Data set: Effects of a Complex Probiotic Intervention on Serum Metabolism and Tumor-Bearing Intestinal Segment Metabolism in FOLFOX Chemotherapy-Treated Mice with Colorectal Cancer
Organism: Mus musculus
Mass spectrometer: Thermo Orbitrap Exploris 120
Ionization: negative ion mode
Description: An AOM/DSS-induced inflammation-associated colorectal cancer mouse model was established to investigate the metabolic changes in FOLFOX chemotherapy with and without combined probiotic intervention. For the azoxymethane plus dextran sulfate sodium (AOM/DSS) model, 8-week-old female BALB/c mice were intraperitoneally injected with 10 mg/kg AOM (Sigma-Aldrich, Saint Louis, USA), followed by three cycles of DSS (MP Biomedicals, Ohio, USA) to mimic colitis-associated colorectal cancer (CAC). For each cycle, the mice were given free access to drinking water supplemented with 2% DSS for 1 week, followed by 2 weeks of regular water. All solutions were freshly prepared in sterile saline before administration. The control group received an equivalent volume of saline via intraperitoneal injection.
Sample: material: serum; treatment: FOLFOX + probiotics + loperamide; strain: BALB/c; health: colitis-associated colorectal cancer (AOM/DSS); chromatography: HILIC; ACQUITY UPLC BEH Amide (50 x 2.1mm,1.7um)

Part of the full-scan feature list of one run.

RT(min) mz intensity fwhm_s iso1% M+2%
1.02 267.107 5.3e5 7 - -
1.02 380.173 3.6e5 22 - -
1.02 308.116 1.6e5 8 - -
1.02 641.088 1.3e5 23 - -
1.02 187.960 1.3e5 8 - -
1.02 231.978 1.0e5 8 - -
1.02 461.310 8.6e4 5 - -
1.02 758.473 7.1e4 3 - -
1.02 391.247 7.1e4 4 - -
1.04 125.024 2.6e5 10 - -
1.04 138.019 1.8e5 22 - -
1.04 270.064 1.6e5 5 - -
1.04 191.082 1.5e5 5 - -
1.04 380.086 1.3e5 3 - -
1.04 363.250 1.2e5 8 - -
1.04 203.128 1.0e5 9 - -
1.04 153.016 8.2e4 5 - -
1.04 136.991 7.1e4 8 - -
1.05 217.002 1.4e6 14 7 -
1.05 168.033 5.5e5 6 - -
1.05 242.069 4.1e5 5 - -
1.05 295.102 3.6e5 10 - -
1.05 147.066 3.1e5 14 - -
1.05 145.050 2.1e5 9 - -
1.05 898.579 1.5e5 9 - -
1.05 331.190 1.4e5 7 - -
1.05 106.041 1.3e5 13 - -
1.05 221.066 1.1e5 8 - -
1.05 377.208 1.1e5 6 - -
1.05 128.035 1.0e5 13 - -
1.05 892.607 1.0e5 10 - -
1.05 179.038 9.5e4 7 - -
1.05 158.988 9.3e4 5 - -
1.05 232.975 9.0e4 10 - -
1.05 149.944 8.3e4 5 - -
1.05 151.061 6.5e4 5 - -
1.05 723.514 6.3e4 4 - -
1.06 846.621 6.1e5 13 36 -
1.06 235.973 5.1e5 13 - -
1.06 159.029 4.4e5 11 - -
1.06 158.060 3.4e5 27 - -
1.06 205.159 3.4e5 27 - -
1.06 137.035 2.5e5 5 - -
1.06 593.271 2.4e5 17 - -
1.06 109.040 2.4e5 18 - -
1.06 478.292 1.9e5 13 - -
1.06 103.040 1.6e5 19 - -
1.06 271.081 1.3e5 5 - -
1.06 331.102 1.3e5 5 - -
1.06 199.169 1.1e5 12 - -
1.06 116.071 1.1e5 10 - -
1.06 289.043 8.7e4 3 - -
1.06 144.030 8.0e4 7 - -
1.06 310.113 7.8e4 3 - -
1.06 271.939 6.5e4 3 - -
1.07 313.237 3.4e5 9 - -
1.07 177.022 1.9e5 14 - -
1.07 143.991 1.3e5 8 - -
1.07 223.027 1.1e5 12 - -
1.07 399.064 1.0e5 5 - -
1.07 353.209 9.2e4 4 - -
1.07 361.235 9.2e4 9 - -
1.07 245.043 9.0e4 3 - -
1.07 781.592 8.1e4 7 - -
1.07 577.300 7.0e4 5 - -
1.08 146.965 1.1e6 9 - -
1.08 156.990 1.1e6 11 - -
1.08 201.025 4.2e5 14 - -
1.08 193.050 2.4e5 7 - -
1.08 870.676 1.5e5 7 - -
1.08 363.217 1.3e5 17 - -
1.08 926.613 1.3e5 5 - -
1.08 199.058 1.3e5 7 - -
1.08 253.071 1.3e5 7 - -
1.08 114.936 1.1e5 7 - -
1.08 429.284 1.1e5 7 - -
1.08 914.550 1.0e5 5 - -
1.08 232.924 8.9e4 3 - -
1.08 248.972 7.9e4 11 - -
1.09 377.268 2.1e6 6 29 -
1.09 871.688 6.1e5 13 54 16
1.09 865.641 5.6e5 7 52 -
1.09 555.316 5.1e5 5 32 -
1.09 480.307 2.4e5 18 - -
1.09 459.271 2.1e5 5 - -
1.09 863.625 2.0e5 7 50 -
1.09 162.939 1.8e5 9 - -
1.09 431.300 1.6e5 5 - -
1.09 541.336 1.4e5 5 - -
1.09 341.269 1.2e5 10 - -
1.09 327.092 1.1e5 5 - -
1.09 234.975 1.1e5 13 - -
1.09 487.269 1.1e5 5 - -
1.09 299.097 9.7e4 3 - -
1.09 523.245 9.5e4 12 - -
1.09 451.230 9.3e4 5 - -
1.09 802.570 7.1e4 4 - -
1.10 527.320 3.2e5 5 - -
1.10 405.284 1.8e5 7 - -
1.10 870.621 1.8e5 14 - -
1.10 473.256 1.6e5 5 - -
1.10 475.246 1.1e5 4 - -
1.10 297.242 1.1e5 12 - -
1.10 371.232 8.4e4 6 - -
1.10 186.113 8.2e4 7 - -
1.11 209.066 1.2e6 5 8 -
1.11 331.077 1.0e6 3 - -
1.11 135.066 2.9e5 4 - -
1.11 223.081 2.8e5 4 - -
1.11 361.124 2.4e5 3 - -
1.11 621.337 1.9e5 3 - -
1.11 353.059 1.4e5 3 - -
1.11 262.024 1.4e5 3 - -
1.11 221.154 1.0e5 11 - -
1.11 132.946 9.6e4 3 - -
1.11 195.087 9.0e4 3 - -
1.11 88.040 8.1e4 7 - -
1.11 891.659 7.7e4 5 - -
1.12 303.082 1.4e6 3 16 -
1.12 325.064 1.0e6 3 - -
1.12 111.019 8.4e5 3 - -
1.12 487.130 8.2e5 3 - -
1.12 301.020 5.1e5 3 - -
1.12 163.060 4.0e5 6 - -
1.12 116.972 3.9e5 5 - -
1.12 316.993 2.7e5 3 - -
1.12 341.038 2.6e5 3 - -
1.12 448.135 2.3e5 3 - -
1.12 480.161 1.5e5 3 - -
1.12 339.253 1.5e5 11 - -
1.12 137.917 1.1e5 3 - -
1.12 167.034 1.1e5 9 - -
1.12 850.595 7.7e4 5 - -
1.12 453.280 7.6e4 5 - -
1.12 477.280 7.1e4 9 - -
1.14 236.092 1.5e6 7 13 -
1.14 367.044 3.2e5 3 - -
1.14 290.142 3.1e5 19 - -
1.14 135.920 3.1e5 5 - -
1.14 110.024 2.9e5 5 - -
1.14 209.948 2.5e5 5 - -
1.14 244.058 1.9e5 4 - -
1.14 192.958 1.7e5 4 - -
1.14 1036.598 1.7e5 3 - -
1.14 427.185 1.6e5 3 - -
1.14 211.928 1.2e5 3 - -
1.14 160.024 1.1e5 5 - -
1.14 443.159 1.1e5 3 - -
1.14 299.185 1.1e5 9 - -
1.14 875.667 1.1e5 12 - -
1.14 152.035 1.0e5 3 - -
1.14 171.040 9.9e4 7 - -
1.14 871.629 9.3e4 8 - -
1.14 130.014 7.3e4 5 - -
1.15 134.894 1.6e6 12 - -
1.15 199.037 1.1e6 5 - -
1.15 119.946 9.6e5 5 - -
1.15 226.011 7.0e5 10 - -
1.15 200.056 6.9e5 5 - -
1.15 123.902 6.0e5 8 - -
1.15 136.891 5.4e5 13 - -
1.15 201.034 3.9e5 5 - -
1.15 228.992 3.4e5 11 - -
1.15 121.944 3.4e5 5 - -
1.15 183.006 3.2e5 10 - -
1.15 361.201 3.1e5 9 - -
1.15 135.894 2.1e5 9 - -
1.15 150.886 1.7e5 3 - -
1.15 152.883 1.6e5 4 - -
1.15 395.098 1.5e5 17 - -
1.15 300.747 1.5e5 3 - -
1.15 171.888 1.1e5 3 - -
1.15 127.897 1.1e5 5 - -
1.15 899.554 1.1e5 3 - -
1.15 211.062 1.0e5 9 - -
1.15 277.058 9.6e4 5 - -
1.15 337.068 9.3e4 4 - -
1.15 213.030 9.2e4 4 - -
1.15 424.196 8.6e4 4 - -
1.15 898.543 8.5e4 3 - -
1.15 531.315 8.3e4 7 - -
1.15 898.493 7.8e4 3 - -
1.16 284.088 1.9e6 5 11 -
1.16 794.540 1.7e6 7 44 40
1.16 413.245 1.5e6 10 23 33
1.16 405.203 1.0e6 11 27 33
1.16 226.996 9.2e5 13 - -
1.16 818.542 6.2e5 5 - -
1.16 427.261 6.2e5 5 25 31
1.16 96.922 4.6e5 11 - -
1.16 840.529 3.2e5 7 58 56
1.16 846.566 3.2e5 5 - -
1.16 850.486 3.2e5 4 46 69
1.16 125.900 2.8e5 9 - -
1.16 227.043 2.7e5 10 - -
1.16 452.277 2.6e5 8 - -
1.16 403.188 2.6e5 7 - -
1.16 112.896 2.3e5 11 - -
1.16 878.516 2.3e5 5 56 80
1.16 866.461 2.1e5 5 - -
